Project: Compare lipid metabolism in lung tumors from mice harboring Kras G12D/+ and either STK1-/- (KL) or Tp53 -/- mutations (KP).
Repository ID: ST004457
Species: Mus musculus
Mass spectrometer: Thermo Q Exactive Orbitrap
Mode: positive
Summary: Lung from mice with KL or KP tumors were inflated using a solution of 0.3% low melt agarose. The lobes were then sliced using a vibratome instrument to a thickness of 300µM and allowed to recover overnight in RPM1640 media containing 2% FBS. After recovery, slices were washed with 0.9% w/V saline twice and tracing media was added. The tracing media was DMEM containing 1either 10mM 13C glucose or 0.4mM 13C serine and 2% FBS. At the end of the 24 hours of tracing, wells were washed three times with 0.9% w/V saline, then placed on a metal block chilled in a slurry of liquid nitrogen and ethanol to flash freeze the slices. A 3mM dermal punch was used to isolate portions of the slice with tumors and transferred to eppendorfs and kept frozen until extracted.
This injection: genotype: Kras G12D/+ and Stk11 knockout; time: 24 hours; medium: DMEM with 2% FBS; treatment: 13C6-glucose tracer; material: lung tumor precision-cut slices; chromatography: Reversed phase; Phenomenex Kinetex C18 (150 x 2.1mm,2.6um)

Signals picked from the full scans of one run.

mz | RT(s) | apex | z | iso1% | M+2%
810.527 | 612 | 1.3e6 | 1 | 52 | -
749.542 | 612 | 9.0e5 | 1 | 43 | -
775.490 | 613 | 1.4e6 | 1 | 47 | 15
776.562 | 613 | 9.6e5 | - | - | -
757.479 | 613 | 6.2e5 | 1 | 43 | -
815.483 | 613 | 6.4e5 | 1 | 58 | 32
606.449 | 614 | 6.8e6 | 1 | 35 | 11
609.458 | 614 | 1.1e6 | 1 | 44 | 28
793.501 | 614 | 8.2e5 | 1 | 37 | -
752.507 | 614 | 7.3e5 | - | - | -
735.624 | 614 | 7.3e5 | 1 | 44 | -
800.579 | 614 | 2.5e6 | - | - | -
737.639 | 614 | 1.3e6 | 1 | 46 | -
858.584 | 614 | 9.1e5 | 1 | 54 | -
803.588 | 614 | 6.1e5 | 1 | 40 | -
819.583 | 615 | 4.1e6 | 1 | 46 | 14
841.567 | 615 | 2.6e6 | 1 | 36 | -
830.553 | 615 | 1.4e6 | 1 | 51 | -
649.659 | 615 | 4.3e6 | 1 | 51 | 11
545.455 | 615 | 2.0e6 | 1 | 39 | -
734.496 | 615 | 8.2e5 | 1 | 48 | -
722.532 | 615 | 7.9e5 | 1 | 42 | 25
727.489 | 615 | 6.9e5 | 1 | 47 | -
799.565 | 616 | 2.6e6 | - | - | -
759.620 | 617 | 1.0e6 | 1 | 51 | -
796.510 | 618 | 9.2e5 | 1 | 43 | -
741.466 | 618 | 7.7e5 | 1 | 41 | -
841.640 | 618 | 6.1e5 | 1 | 49 | -
595.470 | 618 | 7.8e5 | 1 | 48 | -
784.511 | 619 | 7.7e5 | 1 | 37 | -
774.528 | 620 | 6.1e5 | 1 | 39 | -
760.512 | 620 | 6.9e5 | 1 | 47 | -
831.495 | 621 | 4.6e6 | 1 | 58 | 17
736.511 | 621 | 3.4e6 | 1 | 49 | 10
719.484 | 621 | 2.1e6 | 1 | 48 | 11
800.562 | 621 | 8.8e5 | - | - | -
867.516 | 621 | 6.2e6 | 1 | 53 | 18
889.498 | 621 | 2.6e6 | 1 | 45 | 14
890.562 | 621 | 2.0e6 | 1 | 51 | -
855.525 | 621 | 1.7e6 | 1 | 49 | 13
550.481 | 621 | 1.4e6 | - | - | -
571.471 | 621 | 9.2e5 | 1 | 48 | -
873.536 | 621 | 9.2e5 | - | - | -
656.495 | 622 | 8.6e5 | - | - | -
775.557 | 622 | 2.8e6 | 1 | 39 | 11
659.505 | 622 | 1.4e6 | 1 | 65 | -
665.525 | 622 | 1.1e6 | 1 | 53 | 70
850.541 | 622 | 9.7e5 | - | - | -
669.539 | 622 | 7.1e5 | - | - | -
825.506 | 623 | 5.3e6 | 1 | 48 | 14
860.543 | 623 | 4.5e6 | 1 | 57 | 21
653.485 | 623 | 4.0e6 | 1 | 45 | 27
650.475 | 623 | 3.7e6 | 1 | 37 | 22
661.512 | 623 | 1.6e6 | 1 | 58 | 98
807.495 | 623 | 1.4e6 | 1 | 54 | 19
536.467 | 623 | 1.4e6 | 1 | 41 | 12
874.579 | 623 | 1.0e6 | 1 | 51 | 17
657.498 | 623 | 9.8e5 | - | - | -
658.502 | 623 | 7.9e5 | - | - | -
831.525 | 623 | 7.0e5 | 1 | 70 | -
843.517 | 623 | 2.7e6 | 1 | 56 | 14
590.479 | 623 | 1.4e6 | 1 | 33 | -
866.563 | 623 | 8.0e5 | 1 | 41 | -
802.577 | 623 | 7.2e5 | - | - | -
807.525 | 624 | 1.3e6 | 1 | 41 | -
752.507 | 624 | 1.1e6 | - | - | -
590.195 | 624 | 9.4e5 | 1 | 26 | -
842.563 | 624 | 9.4e5 | 1 | 43 | -
819.516 | 624 | 4.9e6 | 1 | 50 | 15
783.495 | 624 | 3.6e6 | 1 | 47 | 12
841.498 | 624 | 1.8e6 | 1 | 56 | -
756.517 | 624 | 1.7e6 | - | - | -
992.739 | 624 | 1.1e6 | - | - | -
754.500 | 624 | 1.0e6 | 1 | 34 | -
753.574 | 624 | 7.4e5 | 1 | 48 | 18
825.535 | 624 | 6.5e5 | 1 | 46 | -
865.498 | 625 | 8.6e5 | - | - | -
547.519 | 625 | 1.6e6 | 1 | 39 | -
757.521 | 626 | 7.0e5 | - | - | -
753.506 | 626 | 3.0e6 | 1 | 39 | 11
810.527 | 626 | 2.0e6 | 1 | 53 | -
788.543 | 626 | 1.5e6 | 1 | 50 | -
735.495 | 627 | 1.7e6 | 1 | 32 | 9
771.517 | 627 | 1.5e6 | 1 | 43 | -
793.500 | 627 | 1.3e6 | 1 | 48 | -
535.472 | 627 | 8.1e5 | 1 | 25 | -
540.503 | 627 | 4.0e6 | 1 | 36 | 8
621.487 | 627 | 1.8e6 | 1 | 53 | 9
729.543 | 627 | 1.1e6 | 1 | 39 | -
818.572 | 628 | 9.9e5 | - | - | -
685.479 | 628 | 7.9e5 | 1 | 39 | 13
825.575 | 628 | 6.3e5 | - | - | -
632.464 | 628 | 2.8e6 | 1 | 38 | 12
673.527 | 628 | 2.6e6 | 1 | 40 | 11
576.497 | 628 | 2.4e6 | 1 | 33 | -
721.501 | 628 | 6.3e5 | 1 | 44 | -
600.497 | 629 | 2.7e6 | 1 | 36 | 9
767.483 | 629 | 2.5e6 | 1 | 41 | -
635.475 | 629 | 6.4e5 | 1 | 41 | 60
874.543 | 629 | 5.3e6 | 1 | 54 | -
